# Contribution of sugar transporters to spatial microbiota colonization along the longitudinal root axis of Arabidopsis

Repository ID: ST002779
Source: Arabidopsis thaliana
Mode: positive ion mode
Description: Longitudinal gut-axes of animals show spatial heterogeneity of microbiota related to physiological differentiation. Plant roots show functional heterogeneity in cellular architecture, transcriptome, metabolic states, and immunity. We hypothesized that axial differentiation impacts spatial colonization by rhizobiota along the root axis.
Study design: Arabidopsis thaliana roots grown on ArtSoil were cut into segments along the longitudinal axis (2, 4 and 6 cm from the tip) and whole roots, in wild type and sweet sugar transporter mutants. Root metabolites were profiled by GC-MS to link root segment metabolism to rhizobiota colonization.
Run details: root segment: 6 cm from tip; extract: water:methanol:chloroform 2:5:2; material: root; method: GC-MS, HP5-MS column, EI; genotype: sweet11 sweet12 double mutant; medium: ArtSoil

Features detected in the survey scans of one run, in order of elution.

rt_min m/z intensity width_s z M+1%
5.33 204.1 7.7e3 1 - -
5.33 189.0 4.3e3 1 1 24
5.34 220.1 2.1e3 1 - -
5.34 159.1 1.3e4 1 1 17
5.35 97.0 3.6e3 2 - -
5.36 120.0 1.7e4 1 1 14
5.36 91.0 1.1e4 3 - -
5.36 136.0 9.9e3 2 - -
5.36 90.0 8.9e3 3 - -
5.36 112.0 3.4e3 2 - -
5.36 198.0 3.1e3 1 - -
5.36 116.0 3.0e3 2 - -
5.36 92.0 2.8e3 3 - -
5.36 62.0 2.3e3 4 - -
5.38 81.0 1.9e4 2 - -
5.38 157.0 1.6e4 1 1 9
5.38 119.0 1.5e4 2 - -
5.38 104.0 1.3e4 3 - -
5.38 123.0 1.1e4 1 - -
5.38 156.0 1.0e4 1 - -
5.38 125.0 9.0e3 1 - -
5.38 137.0 7.5e3 2 1 13
5.38 105.0 6.6e3 4 - -
5.38 61.0 6.6e3 4 - -
5.38 87.0 5.6e3 3 - -
5.38 231.0 4.7e3 2 1 12
5.38 124.0 4.5e3 1 - -
5.38 181.0 3.3e3 1 1 19
5.38 102.0 3.0e3 4 - -
5.38 111.0 3.0e3 2 - -
5.38 83.0 2.3e3 4 - -
5.38 177.1 1.2e4 1 1 14
5.38 216.1 1.1e4 3 1 18
5.38 96.0 6.3e3 2 - -
5.39 66.9 3.2e3 4 - -
5.40 101.0 5.3e3 8 - -
5.40 133.0 1.7e4 2 - -
5.40 117.0 6.6e3 5 - -
5.40 115.0 3.9e3 3 - -
5.40 228.0 2.3e3 1 - -
